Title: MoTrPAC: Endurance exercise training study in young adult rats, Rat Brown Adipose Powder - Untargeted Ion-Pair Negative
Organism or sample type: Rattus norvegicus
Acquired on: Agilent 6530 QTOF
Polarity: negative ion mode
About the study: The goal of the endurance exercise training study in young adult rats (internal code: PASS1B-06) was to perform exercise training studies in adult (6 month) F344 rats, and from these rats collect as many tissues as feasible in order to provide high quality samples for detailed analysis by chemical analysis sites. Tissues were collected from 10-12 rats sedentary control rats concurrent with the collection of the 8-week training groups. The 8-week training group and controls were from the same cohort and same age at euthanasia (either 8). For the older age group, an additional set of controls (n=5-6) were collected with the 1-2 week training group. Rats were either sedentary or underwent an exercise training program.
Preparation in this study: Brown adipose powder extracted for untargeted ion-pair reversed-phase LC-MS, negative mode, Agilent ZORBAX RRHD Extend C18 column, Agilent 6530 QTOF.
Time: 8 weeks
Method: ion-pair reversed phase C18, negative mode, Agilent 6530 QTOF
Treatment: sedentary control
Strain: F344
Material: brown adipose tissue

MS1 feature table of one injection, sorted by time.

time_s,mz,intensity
832,1081.718,6.4e3
832,496.305,5.8e3
832,484.275,3.4e3
832,649.015,3.1e3
833,287.121,1.2e4
834,407.279,5.7e3
834,492.257,4.2e3
834,1123.022,2.8e3
834,215.166,2.7e3
834,514.238,2.4e3
835,475.284,1.2e4
835,1166.694,5.2e3
835,1038.022,3.6e3
835,538.281,3.4e3
836,426.261,3.7e3
836,472.253,2.6e3
836,1109.063,2.6e3
836,467.286,2.3e3
839,920.211,5.8e3
839,1170.025,2.5e3
840,404.262,9.2e3
840,401.322,4.7e3
840,402.284,3.0e3
840,744.157,2.5e3
841,996.703,9.2e3
841,115.916,3.2e3
842,539.264,3.0e3
842,100.930,2.4e3
843,471.247,5.8e3
843,171.132,4.0e3
843,1179.020,2.9e3
843,1173.018,2.6e3
844,1085.011,3.1e3
844,1143.007,3.0e3
844,544.259,2.9e3
844,1165.021,2.8e3
844,468.270,2.3e3
844,583.245,2.3e3
845,486.859,1.4e4
845,911.731,9.6e3
845,497.149,3.1e3
845,1109.007,2.9e3
845,1107.014,2.9e3
845,1147.018,2.8e3
845,1167.019,2.8e3
845,1145.017,2.8e3
845,467.270,2.8e3
845,1159.021,2.6e3
845,1039.012,2.6e3
845,1053.015,2.4e3
845,1066.023,2.3e3
846,456.291,7.7e3
846,1185.002,3.3e3
846,1101.010,3.3e3
846,1135.018,3.1e3
846,1103.011,3.1e3
846,1175.016,3.0e3
846,1105.014,3.0e3
846,1149.018,2.9e3
846,1119.015,2.8e3
846,990.251,2.6e3
846,1017.010,2.6e3
846,1013.005,2.5e3
847,1054.996,3.0e3
847,1062.995,2.9e3
847,1024.990,2.8e3
847,1016.993,2.6e3
848,251.123,6.0e3
848,132.919,4.0e3
848,1098.998,3.4e3
848,1129.006,3.4e3
848,1074.017,2.9e3
848,1019.000,2.8e3
848,1063.011,2.6e3
848,1172.033,2.6e3
848,938.988,2.6e3
848,1021.011,2.5e3
848,1092.026,2.4e3
849,401.878,9.6e3
849,1081.667,8.2e3
849,1038.989,3.7e3
849,1102.992,3.5e3
849,263.119,3.5e3
849,1052.995,3.4e3
849,1191.003,3.3e3
849,1106.998,3.2e3
849,1095.006,3.2e3
849,1113.003,3.0e3
849,295.124,2.9e3
849,1048.993,2.6e3
849,976.988,2.4e3
850,996.695,9.0e3
850,1122.977,4.0e3
850,1169.001,3.6e3
850,1161.003,3.5e3
850,1193.000,3.3e3
850,1176.999,3.3e3
850,1134.997,3.3e3
850,1186.999,3.3e3
850,1159.000,3.2e3
850,1056.992,3.1e3
850,1090.024,3.1e3
850,1004.007,2.7e3
850,1004.990,2.7e3
850,1026.019,2.6e3
850,958.010,2.5e3
850,1002.994,2.5e3
851,486.853,1.3e4
851,1166.645,7.5e3
851,231.933,5.9e3
851,952.995,4.9e3
851,1131.001,3.9e3
851,1078.995,3.7e3
851,328.187,3.6e3
851,1172.998,3.4e3
851,1148.999,3.4e3
851,1178.997,3.3e3
851,1144.997,3.3e3
851,1072.996,3.2e3
851,1076.997,3.2e3
851,1086.016,3.1e3
851,1139.014,3.1e3
851,1044.989,2.9e3
851,468.264,2.6e3
851,946.214,2.4e3
852,130.939,1.3e4
852,826.748,1.1e4
852,1016.253,4.1e3
852,1104.998,3.6e3
852,1140.998,3.5e3
852,1014.990,3.4e3
852,1114.994,3.4e3
852,280.145,3.3e3
852,1126.997,3.3e3
852,1142.995,3.1e3
852,1042.993,2.9e3
852,1020.994,2.9e3
852,990.993,2.7e3
853,911.721,9.8e3
853,1037.986,4.9e3
853,283.124,4.6e3
853,1171.000,3.7e3
853,1116.994,3.5e3
853,1152.998,3.5e3
853,1066.992,3.4e3
853,1166.999,3.4e3
853,1080.995,3.3e3
853,1156.999,3.2e3
853,1169.017,3.2e3
853,1091.010,3.2e3
853,1082.996,3.1e3
853,1060.994,3.1e3
853,1040.991,3.0e3
853,1074.993,2.9e3
853,1034.993,2.8e3
853,694.926,2.8e3
853,1020.011,2.6e3
853,998.991,2.4e3
853,671.224,2.4e3
854,571.827,1.3e4
854,553.276,5.7e3
854,1028.990,2.9e3
854,1036.995,2.8e3
854,1018.002,2.4e3
854,988.984,2.4e3
855,1181.002,3.7e3
855,1138.997,3.6e3
855,1137.002,3.4e3
855,1088.992,3.4e3
855,1108.010,3.4e3
855,1118.998,3.3e3
855,1197.000,3.2e3
855,1026.991,3.1e3
855,1112.995,3.1e3
855,1046.991,3.0e3
855,1064.006,2.9e3
855,1018.988,2.8e3
855,986.994,2.8e3
855,1010.991,2.7e3
855,999.996,2.6e3
855,918.984,2.4e3
855,415.334,2.4e3
856,656.801,1.1e4
856,741.773,1.1e4
856,401.883,1.1e4
856,583.256,7.6e3
856,484.255,4.2e3
856,241.169,3.9e3
856,1174.999,3.7e3
856,1100.995,3.5e3
856,1093.000,3.4e3
856,998.002,3.3e3
856,1170.007,3.2e3
856,1074.004,3.0e3
856,1180.012,3.0e3
856,402.280,2.7e3
856,1000.011,2.6e3
856,996.993,2.5e3
856,225.176,2.5e3
856,985.998,2.5e3
857,494.253,9.9e3
857,979.972,7.8e3
857,434.268,7.0e3
857,516.229,5.0e3
857,992.253,4.1e3
857,1106.005,3.7e3
857,1189.002,3.6e3
857,1168.011,3.5e3
857,1132.998,3.4e3
857,328.182,3.4e3
857,977.992,3.3e3
857,1124.994,3.2e3
857,1164.008,3.1e3
857,1108.995,3.1e3
857,225.174,3.0e3
857,686.178,3.0e3
857,1029.997,2.9e3
857,1096.994,2.9e3
857,1006.992,2.8e3
857,957.997,2.6e3
857,494.305,2.6e3
857,380.188,2.6e3
857,585.324,2.5e3
857,856.122,2.4e3
857,955.998,2.4e3
857,994.990,2.3e3
857,942.990,2.3e3
858,572.286,5.4e3
858,1110.009,3.5e3
858,1154.011,3.4e3
858,1132.009,3.3e3
858,516.232,3.3e3
858,1182.009,3.3e3
858,1128.009,3.3e3
858,1032.002,3.3e3
858,1130.011,3.1e3
858,1148.013,3.1e3
858,1056.009,3.1e3
858,1090.994,3.1e3
858,1076.003,3.0e3
858,1011.999,2.9e3
858,1050.993,2.9e3
858,935.997,2.5e3
858,951.992,2.5e3
859,456.287,1.3e4
859,316.906,5.7e3
859,450.339,5.0e3
859,1080.002,4.0e3
859,1092.006,3.9e3
859,1090.005,3.3e3
859,1158.008,3.3e3
859,1144.012,3.3e3
859,1122.008,3.3e3
859,1136.006,3.2e3
859,1068.994,3.1e3
859,1146.009,3.1e3
859,1022.001,3.1e3
859,1172.011,3.1e3
859,1118.008,3.0e3
859,1194.013,3.0e3
859,1094.995,3.0e3
859,1086.994,3.0e3
859,974.001,2.6e3
859,911.990,2.5e3
859,964.986,2.3e3
859,453.312,2.3e3
860,266.200,6.5e3
860,527.293,5.5e3
860,1142.009,3.2e3
860,1188.013,3.2e3
860,1194.001,3.1e3
860,1138.006,3.1e3
860,1007.997,3.1e3
860,1046.002,3.1e3
860,1154.997,3.0e3
860,1114.005,3.0e3
860,1100.007,2.9e3
860,995.992,2.9e3
860,994.214,2.9e3
860,1030.994,2.9e3
860,975.995,2.8e3
860,1012.988,2.7e3
860,1036.003,2.6e3
860,945.991,2.3e3
861,972.230,8.7e3
861,1060.003,3.4e3
861,1124.005,3.4e3
861,1040.000,3.4e3
861,1086.004,3.2e3
861,1186.013,3.2e3
861,1084.002,3.2e3
861,1044.000,3.1e3
861,1102.009,3.1e3
861,1146.991,3.1e3
861,1190.011,3.0e3
861,989.999,2.9e3
861,573.287,2.8e3
861,976.968,2.7e3
861,1160.017,2.7e3
861,929.996,2.4e3
862,1052.000,3.5e3
862,1066.003,3.4e3
862,1068.005,3.3e3
862,1048.000,3.2e3
862,1116.003,3.2e3
862,744.921,3.1e3
862,1152.010,3.1e3
862,1058.002,3.1e3
862,1162.009,3.0e3
862,984.983,2.5e3
862,586.308,2.5e3
862,1017.996,2.5e3
863,435.084,1.1e4
863,605.032,8.5e3
863,520.058,8.4e3
863,307.145,5.8e3
863,690.006,5.2e3
863,859.962,4.5e3
863,774.981,4.4e3
863,544.258,3.8e3
863,1050.003,3.3e3
863,1104.006,3.3e3
863,1140.010,3.1e3
863,1054.006,3.1e3
863,1005.996,3.0e3
863,1110.995,2.9e3
863,1078.004,2.8e3
863,538.275,2.8e3
863,1198.017,2.7e3
864,343.144,4.4e3
864,755.213,4.3e3
864,840.186,3.9e3
864,585.266,3.6e3
864,1082.002,3.4e3
864,1027.999,3.4e3
864,1018.273,3.2e3
864,1001.998,3.2e3
864,1166.009,3.1e3
864,670.238,3.1e3
864,1026.001,3.1e3
864,1180.007,3.0e3
864,1088.006,2.9e3
864,987.997,2.8e3
864,1003.995,2.8e3
864,1095.106,2.8e3
864,1019.999,2.7e3
864,927.996,2.6e3
864,556.259,2.6e3
864,948.001,2.5e3
865,567.293,6.4e3
865,440.141,4.8e3
865,638.040,4.0e3
865,609.273,3.6e3
865,1042.002,3.5e3
865,1072.005,3.4e3
865,1013.999,3.1e3
865,1192.006,3.0e3
865,1018.009,2.9e3
865,382.202,2.6e3
865,961.988,2.6e3
865,963.990,2.5e3
866,948.236,1.0e4
866,891.963,9.0e3
866,309.141,5.6e3
866,339.170,3.5e3
866,277.136,3.5e3
866,970.217,3.3e3
866,993.998,3.1e3
866,1010.000,2.9e3
866,1178.010,2.9e3
866,965.995,2.9e3
866,1016.001,2.9e3
866,937.985,2.4e3
866,913.990,2.4e3
866,1025.000,2.3e3
867,857.988,3.4e3
867,1098.013,3.0e3
867,1096.003,2.9e3
867,942.009,2.4e3
868,722.011,1.2e4
868,806.985,1.0e4
868,617.268,8.3e3
868,520.266,8.0e3
868,787.217,8.0e3
868,872.191,7.1e3
868,702.243,7.0e3
868,589.365,6.3e3
868,595.288,6.3e3
868,976.942,5.6e3
868,379.140,5.4e3
868,1042.139,5.3e3
868,957.167,4.8e3
868,1127.110,4.0e3
868,1146.885,3.4e3
868,1174.009,3.2e3
868,504.367,2.6e3
868,1076.986,2.3e3
868,796.490,2.3e3
869,1061.911,4.9e3
869,1198.006,3.0e3
